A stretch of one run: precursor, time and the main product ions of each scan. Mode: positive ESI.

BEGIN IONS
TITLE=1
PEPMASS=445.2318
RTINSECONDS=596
106.951 3
125.039 3
135.078 4
151.071 3
169.081 3
176.081 3
179.066 3
183.063 7
191.022 3
195.970 3
224.137 3
227.953 3
259.041 5
307.143 3
309.023 3
341.058 3
341.148 5
376.187 3
389.168 5
399.236 18
401.246 3
405.109 3
436.404 3
441.684 3
443.237 4
443.333 40
443.393 5
445.237 100
END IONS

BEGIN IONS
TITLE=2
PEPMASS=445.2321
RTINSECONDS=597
81.032 6
90.972 5
101.066 11
117.092 6
146.999 6
184.895 5
189.048 5
215.097 5
224.945 5
226.949 13
228.954 8
235.133 6
242.984 7
254.127 5
259.040 11
261.079 5
263.955 9
275.000 6
295.157 5
316.095 7
321.085 6
331.944 13
399.246 19
412.075 6
442.244 6
443.152 5
443.213 7
443.335 100
END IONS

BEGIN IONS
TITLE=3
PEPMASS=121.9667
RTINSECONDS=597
83.062 5
100.012 6
103.952 4
106.073 5
121.966 100
END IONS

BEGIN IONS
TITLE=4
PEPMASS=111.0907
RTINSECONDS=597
100.948 5
107.016 4
109.079 5
111.093 100
END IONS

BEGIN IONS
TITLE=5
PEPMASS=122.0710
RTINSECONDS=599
80.940 21
83.062 38
87.936 51
107.069 33
122.070 100
END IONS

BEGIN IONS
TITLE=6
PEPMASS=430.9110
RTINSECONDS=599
90.975 11
95.084 7
134.029 6
144.986 5
158.967 40
159.971 5
161.020 8
180.053 9
184.106 6
192.247 7
223.099 7
226.917 7
226.952 100
232.204 7
294.936 12
297.111 6
328.942 7
347.258 5
361.186 5
365.017 7
367.148 8
428.182 9
428.236 5
428.303 13
429.183 6
429.276 43
429.310 40
429.361 6
END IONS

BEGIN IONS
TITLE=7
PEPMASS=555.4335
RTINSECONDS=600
87.044 23
89.052 7
124.046 6
135.002 7
151.072 9
157.987 7
158.965 6
200.960 6
203.132 8
205.845 7
213.149 7
225.068 7
263.965 14
273.181 36
295.146 9
299.191 10
327.230 56
328.197 10
328.233 11
337.090 10
401.230 7
518.201 6
530.856 12
531.346 11
551.627 9
553.348 32
553.848 35
555.437 100
END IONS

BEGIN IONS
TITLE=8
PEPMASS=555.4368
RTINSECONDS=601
85.105 10
133.084 8
167.070 8
186.117 10
218.917 8
221.074 9
226.944 10
235.966 10
237.108 9
251.125 8
261.140 10
273.179 20
294.189 11
299.187 8
327.226 54
328.230 10
348.024 11
365.155 11
421.233 9
494.300 12
508.086 12
552.293 10
552.636 10
553.272 8
553.352 29
553.852 31
553.889 14
555.433 100
END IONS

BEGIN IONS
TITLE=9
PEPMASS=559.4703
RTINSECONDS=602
87.044 18
87.975 9
101.067 9
145.083 9
158.967 10
203.030 9
203.077 8
226.954 13
233.071 9
237.156 9
279.119 11
283.984 8
285.087 10
425.136 11
457.274 15
471.453 11
513.243 9
515.318 25
517.335 11
542.322 9
547.787 10
556.364 16
556.437 28
557.268 15
557.334 19
557.445 28
557.511 17
559.462 100
END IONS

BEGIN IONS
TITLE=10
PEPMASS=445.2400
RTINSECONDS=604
85.103 4
138.067 3
158.112 4
177.028 7
179.066 6
180.150 3
191.013 4
197.080 4
208.956 4
219.143 5
233.025 5
242.929 4
263.955 4
280.123 3
311.128 4
315.034 4
315.104 5
331.946 10
341.186 3
353.254 4
379.224 4
389.285 3
399.245 8
443.183 6
443.229 6
443.300 10
443.331 26
445.235 100
END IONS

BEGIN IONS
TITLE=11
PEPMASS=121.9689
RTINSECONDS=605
78.878 8
121.966 100
END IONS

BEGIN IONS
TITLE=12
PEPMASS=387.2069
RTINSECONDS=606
87.030 11
105.004 10
126.022 14
133.089 15
148.006 11
169.033 20
175.079 10
180.113 10
183.065 8
191.017 9
197.078 13
202.900 10
229.032 9
238.977 8
240.970 8
247.190 11
252.969 8
254.041 12
285.160 8
319.123 15
320.051 8
341.191 24
371.210 10
372.230 8
384.265 11
384.669 16
385.184 38
385.261 100
END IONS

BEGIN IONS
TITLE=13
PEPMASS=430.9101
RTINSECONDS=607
90.976 17
102.074 6
147.008 5
158.965 30
175.116 7
226.953 100
227.957 10
230.011 6
293.090 5
293.143 4
293.170 5
294.098 6
294.137 5
294.938 5
295.055 4
296.166 4
301.125 5
305.169 5
333.205 4
362.927 11
365.130 12
383.261 5
383.888 5
427.834 5
428.305 32
429.283 46
429.374 6
429.406 6
END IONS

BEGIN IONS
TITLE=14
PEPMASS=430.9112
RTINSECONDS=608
90.977 49
102.075 10
108.986 6
151.042 6
158.961 16
159.961 7
161.020 7
162.036 6
218.926 7
226.950 100
230.006 10
235.967 8
287.164 7
295.891 7
311.291 7
313.128 6
317.122 10
330.074 7
360.983 10
371.293 6
385.120 8
428.238 7
428.308 16
429.204 8
429.245 11
429.279 32
429.316 16
429.372 6
END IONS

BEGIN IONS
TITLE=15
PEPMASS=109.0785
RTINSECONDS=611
98.950 8
109.077 100
END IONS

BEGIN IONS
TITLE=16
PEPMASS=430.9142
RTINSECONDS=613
90.977 24
147.016 5
154.978 5
158.946 5
158.964 24
163.000 4
181.107 5
195.946 4
198.028 4
198.116 5
226.903 5
226.951 100
227.092 4
227.948 5
247.168 4
277.123 4
280.167 8
294.933 7
311.291 9
365.047 5
365.129 15
366.149 6
428.244 9
428.306 20
428.407 4
429.216 9
429.276 38
429.318 28
END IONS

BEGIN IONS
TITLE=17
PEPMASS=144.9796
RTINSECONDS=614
121.965 100
123.965 4
131.962 12
144.982 23
END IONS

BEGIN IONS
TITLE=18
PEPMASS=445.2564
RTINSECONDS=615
101.073 13
109.064 11
141.053 9
158.964 18
168.996 10
170.013 10
200.094 10
223.090 11
226.957 14
235.129 10
254.083 11
263.960 26
288.205 9
301.015 10
301.163 10
316.097 11
325.200 9
331.940 28
332.068 12
333.260 12
380.023 9
389.165 34
390.172 11
399.242 56
443.010 8
443.222 10
443.337 100
443.468 12
END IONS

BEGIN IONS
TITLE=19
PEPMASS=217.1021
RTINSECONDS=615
80.948 10
90.977 8
115.089 4
134.074 2
144.068 3
148.004 2
148.088 2
160.067 5
177.116 2
186.095 3
200.118 2
217.105 100
END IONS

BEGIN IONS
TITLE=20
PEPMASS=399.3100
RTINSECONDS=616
90.974 3
141.053 3
147.015 2
162.996 4
193.087 3
195.973 3
209.077 3
213.980 8
220.966 3
227.066 3
237.118 4
246.085 4
253.105 3
255.119 4
265.067 3
270.969 4
316.313 2
319.146 3
329.156 4
329.203 3
338.164 3
340.913 4
341.961 2
353.213 2
378.964 5
397.173 6
397.258 3
399.305 100
END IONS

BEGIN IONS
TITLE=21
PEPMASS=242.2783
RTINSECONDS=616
87.980 11
90.975 8
101.065 11
105.006 6
116.061 6
156.066 9
158.967 6
172.116 5
173.987 14
175.039 9
175.091 9
177.056 8
179.982 7
187.057 9
187.118 5
195.973 15
196.977 5
203.121 8
225.124 6
242.281 100
END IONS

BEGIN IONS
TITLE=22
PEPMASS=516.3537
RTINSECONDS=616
90.980 17
148.005 17
148.932 14
151.042 26
165.051 15
173.081 14
195.971 24
226.946 15
233.030 15
234.017 14
235.973 17
242.020 20
263.972 15
283.097 14
283.994 15
301.992 17
304.989 18
325.161 14
337.110 30
347.260 16
399.926 22
445.246 15
469.314 24
473.924 13
500.345 15
502.009 17
513.442 16
516.357 100
END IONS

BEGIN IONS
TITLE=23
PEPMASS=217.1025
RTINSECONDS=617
80.947 8
82.946 6
87.978 3
90.979 7
143.072 2
147.092 3
159.107 3
175.096 3
176.087 2
188.159 4
201.114 3
215.259 3
217.105 100
END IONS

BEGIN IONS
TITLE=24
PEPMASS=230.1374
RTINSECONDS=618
104.009 9
130.058 5
148.087 5
149.073 11
157.088 8
159.075 6
162.011 7
163.986 5
170.116 5
173.079 7
174.108 9
184.886 6
185.110 5
188.084 7
189.115 24
190.897 10
211.129 9
212.120 6
213.123 7
230.139 100
END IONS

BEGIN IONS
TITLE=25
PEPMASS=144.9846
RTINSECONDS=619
121.965 100
123.965 5
131.961 11
144.981 19
END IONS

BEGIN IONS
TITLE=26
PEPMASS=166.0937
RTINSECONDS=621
81.044 1
83.062 1
84.047 5
96.063 2
96.922 1
110.066 1
123.098 2
124.058 1
124.087 52
124.124 1
125.076 5
148.088 5
149.079 1
166.098 100
END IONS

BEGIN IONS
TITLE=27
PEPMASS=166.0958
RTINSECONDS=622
81.042 2
83.058 2
84.043 2
98.073 3
107.061 3
108.046 2
123.094 2
124.086 75
125.069 10
131.069 2
134.960 2
148.093 3
149.082 3
166.097 100
END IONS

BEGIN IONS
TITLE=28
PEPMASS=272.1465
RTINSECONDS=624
80.949 12
106.088 16
124.088 13
135.002 25
150.055 17
150.100 25
188.111 16
191.099 23
230.141 100
231.115 14
231.144 61
232.074 10
254.294 13
255.257 21
270.281 46
END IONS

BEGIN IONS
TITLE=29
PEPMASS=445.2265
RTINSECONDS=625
85.025 13
90.964 9
98.029 8
99.080 12
100.118 10
137.057 9
156.962 13
163.111 9
165.051 10
179.064 20
180.111 12
181.075 11
183.064 16
195.972 8
225.952 13
226.945 13
226.965 9
233.090 9
259.041 11
304.969 8
315.069 10
331.917 10
341.203 9
389.189 11
399.236 27
442.313 15
443.219 14
443.335 100
END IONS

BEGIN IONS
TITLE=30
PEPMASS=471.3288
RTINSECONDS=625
85.026 4
85.077 5
90.976 3
101.069 5
148.006 3
152.965 5
156.014 4
165.090 4
170.032 5
190.957 6
195.977 4
200.953 7
203.986 4
215.009 4
226.949 5
264.972 4
305.097 4
309.042 4
337.107 27
343.180 4
363.139 4
423.251 5
424.912 4
434.973 4
469.137 4
469.248 5
469.294 6
471.328 100
END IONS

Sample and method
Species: Homo sapiens
Acquired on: impact
Sample: time: day 12; clinical group: healthy; method: C18 reverse phase, ESI positive, Maxis Impact HD; extract: ethanol-water (9:1); material: feces
Dataset: Malawi Legume Study
Tags: Stool, metabolomics
